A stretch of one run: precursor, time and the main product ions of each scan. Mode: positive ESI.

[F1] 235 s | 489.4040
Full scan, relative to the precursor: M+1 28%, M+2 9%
Product m/z | intensity
86.0972 | 18
127.0327 | 4
156.0793 | 4
162.0839 | 4
173.0996 | 4
175.1207 | 4
184.0805 | 9
185.1287 | 4
198.1530 | 4
201.0874 | 9
202.0710 | 4
229.1591 | 4
261.1288 | 4
286.1749 | 9
287.1670 | 4
289.1685 | 4
314.1784 | 9
315.1755 | 13
327.9000 | 4
332.1172 | 4
336.1552 | 4
352.2163 | 4
389.2490 | 4
426.2852 | 4
433.3706 | 4
444.2977 | 9
471.2309 | 9
489.3977 | 100

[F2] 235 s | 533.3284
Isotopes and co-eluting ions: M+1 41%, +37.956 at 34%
Product m/z | intensity
86.1024 | 9
183.0771 | 6
185.1306 | 3
201.0934 | 6
245.0591 | 3
261.1447 | 3
286.1868 | 9
288.1919 | 3
296.1617 | 3
314.1709 | 100
337.2383 | 2
341.1073 | 2
343.2258 | 2
345.1316 | 2
357.2317 | 2
358.1061 | 2
359.2185 | 2
362.2478 | 2
364.7207 | 2
370.9572 | 2
385.2282 | 3
390.2227 | 3
413.2318 | 12
473.2586 | 3
474.2588 | 6
489.1739 | 3
489.2920 | 6
489.3946 | 12

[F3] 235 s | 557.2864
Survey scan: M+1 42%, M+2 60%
Product m/z | intensity
127.1008 | 50
133.0820 | 50
177.1273 | 50
184.0767 | 100
191.1190 | 50
201.0795 | 50
286.1820 | 50
289.1039 | 50
297.2437 | 50
314.1634 | 100
329.2118 | 50
338.9514 | 50
343.1764 | 43
345.1681 | 43
364.9730 | 50
371.2117 | 50
372.2114 | 43
373.2098 | 43
377.9293 | 43
378.9708 | 43
413.2404 | 50
431.2931 | 50
432.2684 | 100
434.9459 | 50
474.2282 | 50
497.0030 | 50
533.2841 | 100
539.2817 | 50

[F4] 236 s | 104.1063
Product m/z | intensity
42.0397 | 33
44.0541 | 33
45.0389 | 67
47.0007 | 29
58.0712 | 67
59.0692 | 29
60.0833 | 100
69.0737 | 33
84.0815 | 29
104.1060 | 33

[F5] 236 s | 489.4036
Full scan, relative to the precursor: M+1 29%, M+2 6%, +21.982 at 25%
Product m/z | intensity
59.0627 | 5
86.0985 | 10
87.1002 | 5
116.0665 | 5
127.1055 | 5
128.0452 | 5
162.0768 | 5
167.0757 | 5
183.0771 | 5
198.1451 | 10
202.0870 | 10
213.1189 | 10
215.9945 | 5
231.0370 | 10
242.1158 | 10
249.1568 | 5
262.1381 | 5
272.0823 | 5
287.1885 | 10
290.1490 | 5
306.0665 | 5
314.1784 | 5
315.1805 | 5
345.1316 | 5
426.2736 | 5
444.2769 | 5
471.2096 | 5
489.3977 | 100

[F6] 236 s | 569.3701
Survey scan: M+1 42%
Product m/z | intensity
144.0707 | 3
156.1039 | 3
184.0729 | 10
185.0656 | 3
274.2027 | 3
281.0466 | 3
282.0558 | 3
299.0562 | 3
300.0510 | 6
311.2039 | 3
341.0139 | 3
385.2337 | 3
392.1934 | 3
397.1655 | 3
411.0465 | 3
411.2004 | 3
412.3039 | 6
414.1264 | 3
415.3684 | 6
416.0188 | 3
441.3199 | 3
442.3183 | 3
498.4420 | 3
504.0832 | 6
533.3101 | 3
537.3124 | 16
551.2883 | 3
569.3668 | 100

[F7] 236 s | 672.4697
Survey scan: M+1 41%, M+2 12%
Product m/z | intensity
86.0985 | 5
104.1088 | 3
133.0869 | 3
415.3627 | 3
489.4132 | 5
569.3601 | 8
613.3917 | 100
654.3527 | 3
672.4641 | 62

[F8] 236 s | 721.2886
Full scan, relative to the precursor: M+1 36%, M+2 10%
Product m/z | intensity
59.0638 | 3
81.0743 | 3
86.1011 | 3
97.0285 | 3
154.0564 | 3
198.0066 | 3
202.0591 | 3
237.0132 | 3
313.2798 | 7
391.0060 | 7
409.0176 | 100
489.3697 | 3
548.2307 | 3
556.1526 | 3
562.2604 | 3
563.3239 | 3
565.2266 | 3
566.2728 | 3
573.0344 | 3
574.8927 | 3
576.8453 | 3
579.2035 | 3
584.2264 | 3
611.4720 | 3
613.3882 | 40
672.2090 | 3
672.4532 | 21
703.3446 | 7

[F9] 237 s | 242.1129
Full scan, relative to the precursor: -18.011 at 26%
Product m/z | intensity
42.0360 | 12
46.0680 | 4
57.0339 | 4
59.0616 | 93
67.0564 | 4
68.0486 | 4
69.0456 | 4
81.0427 | 4
85.0637 | 4
86.1011 | 4
96.9980 | 8
98.9775 | 12
99.9768 | 4
100.0808 | 4
109.0688 | 4
112.0193 | 4
113.0360 | 4
115.0559 | 4
119.0620 | 8
134.0711 | 15
135.0590 | 33
141.0389 | 8
164.0867 | 12
166.0583 | 15
182.0897 | 100
183.0809 | 12
209.0296 | 8
224.1031 | 8

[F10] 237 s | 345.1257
Product m/z | intensity
59.0659 | 20
60.0572 | 20
74.0708 | 20
80.9504 | 20
82.0694 | 20
89.0679 | 20
96.0537 | 20
98.9859 | 60
100.0780 | 40
101.0616 | 20
104.1074 | 40
107.0762 | 20
110.0617 | 20
114.0977 | 40
116.0650 | 20
126.0147 | 20
127.0960 | 20
128.0738 | 40
129.0665 | 20
130.0630 | 20
142.1207 | 20
196.1424 | 40
213.1538 | 40
222.1090 | 40
225.0023 | 40
267.0939 | 40
327.1066 | 40
345.1211 | 100

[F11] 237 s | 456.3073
Product m/z | intensity
59.0616 | 67
98.1042 | 33
112.0520 | 33
123.0603 | 33
127.1024 | 33
128.0722 | 33
170.1522 | 33
175.0965 | 33
184.0691 | 67
188.0715 | 33
196.1345 | 67
198.1470 | 33
204.0876 | 33
210.1588 | 67
212.1313 | 67
218.0460 | 67
224.0736 | 33
228.0288 | 33
228.1773 | 67
245.2021 | 33
251.0903 | 33
323.1942 | 67
337.2047 | 67
338.2041 | 67
345.1289 | 100
372.2494 | 67
383.0304 | 67
438.3374 | 67

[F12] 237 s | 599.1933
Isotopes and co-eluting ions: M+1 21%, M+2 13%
Product m/z | intensity
229.1506 | 1
273.1101 | 1
274.2143 | 1
289.0108 | 1
338.0542 | 1
339.2878 | 1
356.1038 | 1
385.2393 | 1
433.9910 | 1
434.3599 | 1
438.3051 | 1
444.1436 | 1
448.8263 | 1
450.2594 | 1
454.0813 | 1
456.1858 | 3
456.3599 | 1
467.2645 | 1
468.2675 | 1
478.9957 | 1
524.2267 | 1
536.3747 | 1
541.3918 | 3
563.2371 | 1
581.1938 | 1
582.2275 | 1
597.3422 | 1
599.1880 | 100

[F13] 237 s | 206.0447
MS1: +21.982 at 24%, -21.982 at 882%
Product m/z | intensity
46.0680 | 11
56.0523 | 11
67.0542 | 6
71.0486 | 6
83.0001 | 42
84.0842 | 11
85.0028 | 6
91.0496 | 6
92.0662 | 6
96.0772 | 6
101.0108 | 11
101.9537 | 6
105.0732 | 6
108.0148 | 17
111.0088 | 11
113.9807 | 6
115.0514 | 11
116.0605 | 6
118.0659 | 61
119.0728 | 67
133.0821 | 22
143.0740 | 11
144.0809 | 17
145.0930 | 11
146.0612 | 11
147.0632 | 100
166.0620 | 11
171.0609 | 17

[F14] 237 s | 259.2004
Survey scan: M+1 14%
Product m/z | intensity
58.0701 | 2
59.0725 | 2
60.0855 | 4
67.0576 | 2
70.0665 | 2
71.0533 | 2
84.0803 | 8
94.0658 | 2
95.0551 | 2
98.9775 | 4
112.0789 | 100
114.0933 | 10
115.0967 | 2
130.0839 | 5
144.0691 | 2
157.0429 | 4
171.1509 | 3
172.1304 | 6
189.1562 | 2

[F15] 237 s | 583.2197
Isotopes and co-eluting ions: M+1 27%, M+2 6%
Product m/z | intensity
372.2441 | 1
449.1541 | 1
583.2116 | 100

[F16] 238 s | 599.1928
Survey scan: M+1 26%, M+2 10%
Product m/z | intensity
583.2116 | 99
583.3745 | 3
599.1849 | 100

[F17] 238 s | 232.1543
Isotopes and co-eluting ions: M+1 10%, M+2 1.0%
Product m/z | intensity
60.0834 | 3
85.0313 | 100

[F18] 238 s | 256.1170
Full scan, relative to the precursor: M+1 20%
Product m/z | intensity
60.0823 | 6
85.0313 | 100

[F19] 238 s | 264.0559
Product m/z | intensity
60.0834 | 10
67.9837 | 2
75.0282 | 22
85.0313 | 100
102.0104 | 3
103.0220 | 8
138.0560 | 4
144.1011 | 4

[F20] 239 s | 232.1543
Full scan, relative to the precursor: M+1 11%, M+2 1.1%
Product m/z | intensity
60.0823 | 3
85.0313 | 100

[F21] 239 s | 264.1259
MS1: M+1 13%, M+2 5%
Product m/z | intensity
60.0823 | 12
61.0150 | 3
67.9837 | 5
75.0282 | 28
85.0313 | 100
98.9761 | 6
103.0235 | 7
127.0977 | 3
138.0576 | 5
144.1062 | 4
170.1505 | 2
204.0295 | 2

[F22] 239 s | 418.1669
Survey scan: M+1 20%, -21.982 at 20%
Product m/z | intensity
57.0477 | 3
69.0725 | 1
86.1011 | 3
111.0784 | 1
114.0918 | 1
121.0700 | 1
129.1017 | 4
143.1194 | 4
145.0761 | 1
150.0555 | 3
151.0348 | 1
158.0677 | 1
159.0268 | 1
185.1002 | 7
187.0612 | 3
199.0918 | 3
210.0754 | 3
211.1481 | 3
221.1510 | 3
237.9879 | 3
254.0988 | 11
256.9674 | 3
274.2075 | 3
314.1188 | 3
374.2396 | 3
400.1426 | 4
403.2464 | 3
418.1629 | 100

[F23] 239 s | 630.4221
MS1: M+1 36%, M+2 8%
Product m/z | intensity
143.1227 | 6
201.1214 | 3
254.0854 | 3
400.1511 | 3
415.3344 | 3
417.2152 | 3
418.1629 | 22
426.0534 | 3
427.1534 | 2
428.1996 | 2
431.1416 | 2
433.0725 | 2
447.3809 | 2
449.7202 | 2
451.3159 | 2
458.1482 | 2
460.0210 | 2
465.0833 | 3
486.2291 | 3
489.3856 | 6
507.2815 | 3
507.4207 | 16
569.3806 | 3
571.2062 | 3
587.3797 | 9
599.3294 | 3
612.3867 | 6
630.4127 | 100

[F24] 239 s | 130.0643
Product m/z | intensity
70.0688 | 100
71.0533 | 2

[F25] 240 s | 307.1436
Product m/z | intensity
46.0680 | 15
59.0638 | 15
81.0213 | 15
85.0663 | 15
98.9775 | 76
114.0963 | 60
130.0679 | 30
141.0240 | 15
155.0575 | 15
156.0162 | 15
157.0447 | 45
158.0801 | 100
159.0994 | 30
160.0385 | 15
163.0498 | 15
166.0747 | 15
169.0670 | 15
170.0845 | 30
175.0371 | 15
178.0620 | 15
186.0190 | 15
197.0982 | 15
199.0423 | 15
203.0091 | 15
206.0054 | 15
224.1348 | 15
225.0087 | 30
241.1199 | 15

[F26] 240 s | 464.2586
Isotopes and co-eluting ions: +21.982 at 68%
Product m/z | intensity
46.0689 | 2
72.0840 | 5
74.0624 | 5
86.0972 | 7
101.0744 | 5
129.1081 | 5
173.1293 | 100
179.0572 | 2
184.0711 | 2
197.1376 | 2
201.1234 | 74
202.0612 | 2
206.0962 | 2
215.1446 | 9
219.1307 | 5
225.1331 | 5
228.1626 | 2
231.1696 | 5
237.1345 | 2
243.1272 | 7
244.0791 | 2
250.1583 | 2
251.1261 | 2
256.9629 | 2
332.2224 | 7
343.0204 | 5
344.0935 | 5
377.2250 | 5

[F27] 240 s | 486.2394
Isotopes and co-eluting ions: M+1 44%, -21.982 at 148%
Product m/z | intensity
59.0660 | 4
85.1039 | 4
118.0904 | 4
121.1102 | 4
128.0787 | 4
130.0952 | 9
173.1311 | 22
183.1115 | 4
185.1002 | 4
187.1131 | 4
190.0347 | 4
198.1472 | 9
201.1254 | 13
202.0732 | 9
211.1113 | 4
228.0841 | 4
243.1294 | 9
249.1347 | 4
257.9370 | 4
354.1973 | 22
373.1557 | 17
423.3341 | 9
424.3148 | 9
428.3043 | 9
441.3261 | 13
464.3108 | 9
468.2404 | 9
486.2384 | 100

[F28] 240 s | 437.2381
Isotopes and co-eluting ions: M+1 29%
Product m/z | intensity
60.0583 | 33
70.0688 | 33
84.0764 | 33
85.0313 | 67
111.1199 | 67
125.1031 | 33
126.0605 | 33
128.1057 | 33
129.0985 | 100
133.0805 | 67
134.0614 | 33
136.0735 | 100
138.0427 | 33
139.1163 | 67
144.1011 | 67
157.1080 | 33
161.1336 | 100
168.0654 | 33
241.1438 | 33
244.1603 | 33
255.1662 | 33
256.9696 | 33
259.1548 | 67
277.1169 | 33
279.0455 | 33
324.1955 | 67
378.0414 | 67
420.2171 | 100

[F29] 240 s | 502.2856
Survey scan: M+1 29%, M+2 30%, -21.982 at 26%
Product m/z | intensity
70.0676 | 17
72.0816 | 50
86.0998 | 33
130.1015 | 17
185.0925 | 17
211.1501 | 17
219.1327 | 50
227.1724 | 33
253.1544 | 17
256.1683 | 33
272.1032 | 17
284.1627 | 100
295.2266 | 17
300.1412 | 17
307.1641 | 17
313.2476 | 17
356.2127 | 17
370.1756 | 33
378.1453 | 17
381.9697 | 17
389.1798 | 17
419.2526 | 17
426.2825 | 17
437.0881 | 17
437.2614 | 17
439.2825 | 33
440.3022 | 17
457.3453 | 50

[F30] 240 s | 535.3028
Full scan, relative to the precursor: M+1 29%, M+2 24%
Product m/z | intensity
131.0876 | 33
140.0694 | 100
147.0632 | 33
185.0867 | 33
202.1211 | 67
204.1299 | 33
249.1813 | 33
256.9629 | 33
284.1484 | 33
351.2071 | 33
352.2270 | 29
357.0566 | 29
359.1201 | 29
360.9893 | 29
361.1308 | 33
370.1026 | 33
374.2042 | 33
396.1833 | 33
410.2949 | 67
414.9649 | 33
443.1345 | 33
457.3033 | 33
476.2166 | 33
491.2338 | 33
502.2016 | 67
502.3275 | 67
516.9423 | 33
517.2715 | 67

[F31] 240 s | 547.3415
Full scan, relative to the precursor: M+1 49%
Product m/z | intensity
72.0816 | 40
86.1076 | 17
118.0827 | 17
140.0694 | 40
144.1028 | 40
185.0887 | 20
199.1394 | 20
219.1327 | 20
251.0748 | 20
256.1638 | 40
270.1827 | 20
284.1627 | 100
295.1011 | 20
303.0942 | 20
326.1315 | 20
362.2774 | 40
369.0139 | 20
379.1598 | 17
379.9044 | 17
382.0796 | 17
382.2224 | 17
383.2286 | 60
400.1004 | 20
410.2863 | 20
491.2524 | 40
529.1645 | 20
529.2744 | 20
535.2885 | 80

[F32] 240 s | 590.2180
Product m/z | intensity
127.0993 | 100
130.1031 | 50
284.1603 | 100
292.1682 | 50
341.0893 | 50
383.2148 | 100
393.2323 | 50
443.2292 | 43
447.1786 | 43
449.2314 | 43
456.3181 | 43
461.1699 | 43
467.2191 | 43
468.0579 | 43
469.1956 | 43
473.0907 | 43
475.2419 | 43
479.2235 | 43
481.1204 | 43
485.0677 | 43
486.1763 | 50
502.0914 | 43
503.1562 | 43
503.2918 | 43
530.1541 | 50
547.2936 | 100
572.2746 | 50
573.1759 | 50

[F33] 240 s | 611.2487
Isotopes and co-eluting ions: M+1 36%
Product m/z | intensity
73.0440 | 9
147.0666 | 9
148.0652 | 17
221.0862 | 17
222.0882 | 17
240.1062 | 9
266.9953 | 9
267.9904 | 9
281.0538 | 17
282.0441 | 17
288.1992 | 9
299.0612 | 9
355.0573 | 100
356.0668 | 70
371.0927 | 9
390.1369 | 9
400.9694 | 9
401.9746 | 17
463.2394 | 9
466.2992 | 9
486.1391 | 9
535.2169 | 26
538.2120 | 17
567.2632 | 17
590.2064 | 17
590.3566 | 17
593.2316 | 26
609.3926 | 17

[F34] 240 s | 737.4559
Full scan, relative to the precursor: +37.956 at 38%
Product m/z | intensity
294.0808 | 10
316.2243 | 10
334.1282 | 11
355.0599 | 22
356.0721 | 22
386.1805 | 10
390.2784 | 10
391.3313 | 10
517.2299 | 22
562.9172 | 10
564.2150 | 11
566.2529 | 10
566.3766 | 11
567.2264 | 10
567.3469 | 10
575.2131 | 10
577.2641 | 10
580.0732 | 10
580.2458 | 10
593.3376 | 11
598.4145 | 33
611.2429 | 100
616.4131 | 22
684.3452 | 22
719.2317 | 11
719.3975 | 11
720.3212 | 11
737.4465 | 56

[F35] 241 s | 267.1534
Product m/z | intensity
46.0680 | 75
60.0474 | 13
69.0352 | 3
70.0676 | 20
80.0565 | 4
81.0364 | 4
84.0442 | 10
96.0455 | 26
97.0313 | 9
98.0597 | 22
108.0484 | 5
109.0278 | 5
112.0878 | 14
114.0587 | 3
126.0558 | 61
127.0391 | 5
130.0999 | 4
138.0559 | 53
140.0727 | 4
144.0657 | 100
168.0654 | 13
178.0713 | 32
180.0928 | 3
186.0746 | 32
191.0802 | 3
204.0897 | 10
249.1125 | 3
250.0916 | 10

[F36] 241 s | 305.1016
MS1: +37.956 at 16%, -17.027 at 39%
Product m/z | intensity
59.0638 | 8
72.0864 | 4
81.0718 | 4
83.0897 | 4
85.0365 | 8
98.9761 | 8
112.1220 | 8
115.0951 | 8
122.0755 | 4
124.0569 | 8
125.1031 | 4
127.0327 | 15
128.0754 | 4
139.0567 | 4
142.0907 | 11
144.9966 | 8
152.0554 | 8
157.0482 | 8
164.0580 | 15
165.0620 | 8
166.0710 | 85
173.0405 | 30
185.0447 | 8
188.1216 | 8
196.0834 | 11
197.0883 | 100
204.0335 | 15
227.0517 | 8

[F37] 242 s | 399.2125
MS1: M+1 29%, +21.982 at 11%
Product m/z | intensity
70.0677 | 5
80.9732 | 4
98.9873 | 100
127.1025 | 4
173.0202 | 14
225.1711 | 4
274.9690 | 4
359.2268 | 5

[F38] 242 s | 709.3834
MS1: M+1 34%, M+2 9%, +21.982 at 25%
Product m/z | intensity
86.0986 | 7
133.0514 | 2
173.1330 | 3
201.1215 | 18
243.1360 | 3
245.1847 | 65
269.1859 | 3
297.1470 | 3
314.2110 | 31
333.1684 | 3
356.2155 | 2
410.2182 | 3
427.2842 | 15
444.2892 | 3
445.2998 | 100
446.2344 | 2
465.2077 | 2
487.3020 | 4
523.3074 | 3
541.3171 | 4
577.3319 | 18
709.3807 | 5

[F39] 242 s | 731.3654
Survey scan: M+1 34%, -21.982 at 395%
Product m/z | intensity
118.0858 | 4
173.1311 | 4
201.1315 | 4
243.1470 | 4
245.1935 | 43
297.1422 | 4
305.1652 | 4
314.2061 | 39
333.1761 | 4
354.1947 | 8
356.2102 | 4
374.2125 | 4
392.2021 | 4
410.2325 | 4
427.2755 | 8
445.2939 | 100
446.2225 | 4
465.1713 | 4
487.3051 | 8
523.3203 | 4
541.3270 | 8
559.3125 | 8
577.3454 | 11
599.3261 | 4
614.3706 | 4
616.9892 | 4
671.2154 | 4
709.3732 | 11

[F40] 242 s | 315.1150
Product m/z | intensity
55.0583 | 4
59.0606 | 4
70.0688 | 4
73.0296 | 4
74.0745 | 4
82.0644 | 4
85.0314 | 9
86.0634 | 4
89.0786 | 4
97.0300 | 9
98.9804 | 4
100.0795 | 22
114.0948 | 9
118.0874 | 9
127.0961 | 4
128.0707 | 4
132.1080 | 4
136.0654 | 4
137.0441 | 9
138.0444 | 4
145.0508 | 4
147.0820 | 4
155.0523 | 4
170.1579 | 22
198.1531 | 13
212.9263 | 9
266.0227 | 9
282.0537 | 100

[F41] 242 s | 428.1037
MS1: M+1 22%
Product m/z | intensity
70.0700 | 35
100.1090 | 18
114.0918 | 35
118.0889 | 35
139.0501 | 18
152.0572 | 18
170.1157 | 18
184.1284 | 18
196.1386 | 35
197.1239 | 18
198.1492 | 18
202.0672 | 35
210.1447 | 18
227.1831 | 18
228.1606 | 18
266.0250 | 18
266.1350 | 15
270.0511 | 18
282.0513 | 18
286.0325 | 35
297.1882 | 18
312.1941 | 18
315.1209 | 18
323.1995 | 18
366.1501 | 18
410.2325 | 18
411.2578 | 18
428.0980 | 100

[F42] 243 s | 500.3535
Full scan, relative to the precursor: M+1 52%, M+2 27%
Product m/z | intensity
59.0660 | 6
70.0677 | 17
86.0986 | 6
89.0574 | 6
112.0849 | 28
117.0908 | 6
130.0984 | 100
132.1048 | 6
134.0892 | 6
154.0792 | 6
175.1376 | 6
198.1512 | 6
202.0573 | 6
227.1746 | 6
244.0748 | 11
269.1467 | 6
286.1632 | 6
354.2344 | 11
357.2798 | 6
371.2716 | 6
375.1945 | 11
387.2198 | 6
395.9905 | 6
430.1823 | 11
437.3293 | 11
448.2225 | 11
454.3423 | 11
455.3463 | 23

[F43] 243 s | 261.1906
Product m/z | intensity
46.0680 | 6
58.0669 | 3
70.0677 | 33
71.0521 | 2
88.1144 | 2
98.9762 | 28
99.9811 | 6
112.0864 | 24
114.0933 | 2
130.0968 | 22
132.1016 | 100
141.0441 | 3
157.0448 | 5
159.0446 | 2
170.1505 | 11
171.1584 | 8
198.1512 | 3
199.1514 | 4

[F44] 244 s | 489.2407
Product m/z | intensity
112.0968 | 20
114.0918 | 20
130.0968 | 40
136.0654 | 20
137.0424 | 20
173.0406 | 40
198.1492 | 20
231.0822 | 40
268.1471 | 20
274.2123 | 20
296.0991 | 20
299.0881 | 20
320.1977 | 20
328.0225 | 17
328.2542 | 17
332.0126 | 17
336.2200 | 17
337.1973 | 20
356.1890 | 20
358.1463 | 20
367.1539 | 40
369.0600 | 20
404.1360 | 20
426.3118 | 20
445.0746 | 20
471.1247 | 40
471.2894 | 20
489.2459 | 100

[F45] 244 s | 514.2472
Product m/z | intensity
59.0552 | 25
70.0712 | 50
86.0986 | 25
112.0849 | 25
130.0984 | 25
131.0506 | 25
140.0345 | 50
140.9957 | 50
156.0636 | 25
168.0527 | 25
183.1534 | 50
185.0869 | 25
211.1420 | 75
216.1414 | 50
222.1009 | 25
225.1669 | 50
244.1341 | 75
270.0835 | 50
282.1387 | 50
293.0987 | 50
312.1917 | 50
330.1996 | 100
375.2218 | 75
413.1780 | 50
469.3420 | 75
470.2588 | 50
489.1216 | 50
489.2428 | 50

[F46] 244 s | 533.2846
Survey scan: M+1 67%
Product m/z | intensity
132.1032 | 18
162.1020 | 18
182.0842 | 18
270.0674 | 18
312.0527 | 18
314.1438 | 18
330.1945 | 18
348.2089 | 15
349.1063 | 15
350.1152 | 15
351.1467 | 15
353.0928 | 18
355.2111 | 15
358.0825 | 18
375.2272 | 35
408.2653 | 35
413.0980 | 18
457.1623 | 18
462.2089 | 18
469.2690 | 18
470.1583 | 18
470.2710 | 18
473.1400 | 18
474.1094 | 18
485.1423 | 18
514.2368 | 35
515.2092 | 18
533.2814 | 100

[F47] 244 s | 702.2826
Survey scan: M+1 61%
Product m/z | intensity
132.1000 | 29
202.0653 | 33
373.1884 | 29
384.2171 | 29
386.1587 | 29
419.1436 | 33
481.0560 | 33
484.1987 | 29
488.5375 | 29
493.0672 | 29
496.3083 | 29
503.3205 | 33
516.1315 | 29
519.1624 | 33
522.1380 | 33
531.9550 | 29
533.0478 | 29
533.2620 | 100
538.1440 | 29
540.9511 | 29
544.1982 | 29
546.2096 | 29
548.2346 | 29
549.0476 | 29
571.0923 | 33
642.1600 | 33
671.0771 | 33
684.2868 | 33

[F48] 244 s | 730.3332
Product m/z | intensity
309.0117 | 3
383.0280 | 3
387.1175 | 3
387.2917 | 100
387.4715 | 3
401.0682 | 3
509.1571 | 3
518.2823 | 3
520.9795 | 3
523.2786 | 7
526.3175 | 7
527.3174 | 3
544.2703 | 3
546.2293 | 3
548.2247 | 3
549.1826 | 3
556.2692 | 3
556.6835 | 3
559.3093 | 3
563.2444 | 3
564.2187 | 3
569.1093 | 3
571.3072 | 3
592.1680 | 3
670.1165 | 3
695.2851 | 7
702.2836 | 7
712.3970 | 3

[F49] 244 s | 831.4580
Product m/z | intensity
216.1269 | 13
241.1069 | 13
345.1998 | 13
387.2945 | 52
509.1159 | 13
661.6601 | 11
665.2689 | 11
668.8112 | 11
681.1584 | 11
693.4188 | 11
694.1591 | 11
698.3603 | 11
699.0698 | 11
700.4712 | 11
700.6088 | 11
704.9750 | 11
709.1788 | 11
711.1747 | 13
712.1345 | 11
712.3707 | 13
718.3430 | 11
720.3557 | 11
727.2288 | 11
730.2219 | 13
730.3547 | 13
771.2238 | 13
813.2255 | 13
831.4681 | 100

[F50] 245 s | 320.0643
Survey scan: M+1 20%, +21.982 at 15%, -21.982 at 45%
Product m/z | intensity
70.0724 | 4
84.0855 | 4
97.0286 | 4
98.9804 | 8
99.0922 | 4
112.0864 | 4
118.0843 | 4
126.0543 | 4
127.0328 | 4
130.0856 | 4
138.0544 | 8
140.0029 | 100
152.0243 | 4
158.0095 | 8
158.9985 | 12
168.0327 | 4
170.0222 | 4
171.1253 | 4
182.0160 | 8
186.0574 | 4
191.1036 | 4
200.0249 | 20
204.0798 | 4
212.0230 | 4
222.0234 | 4
236.1705 | 4
242.0307 | 4
260.0380 | 4

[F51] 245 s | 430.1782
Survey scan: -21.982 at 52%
Product m/z | intensity
59.0595 | 67
72.0816 | 33
73.0273 | 33
84.0777 | 33
86.1012 | 100
98.9860 | 67
112.0879 | 33
114.0978 | 67
129.1065 | 67
138.0544 | 33
147.0769 | 100
152.0555 | 67
157.1046 | 33
161.1212 | 33
170.1597 | 67
185.1347 | 33
189.1215 | 33
198.1433 | 100
199.1494 | 33
209.0481 | 33
210.1528 | 33
227.1767 | 33
228.1839 | 33
242.1379 | 33
244.0770 | 33
252.1895 | 67
258.1831 | 33
260.1921 | 33

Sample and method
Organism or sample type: Haliotis discus hannai
Mass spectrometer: ABI Sciex 5600 TripleTOF
Method: positive ion mode, HILIC
Acclimation: 30 °C for 62 days
Material: hepatopancreas
Treatment: 31 °C acute heat for 3 hours
This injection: heat exposure: group H exposure to 31°C for 3hours; chromatography: HILIC; Acquity UPLC BEH Amide (100 x 2.1mm, 1.7µm)
Dataset: Metabolomics Adaptation of Juvenile Pacific Abalone Haliotis discus hannai to Heat Stress
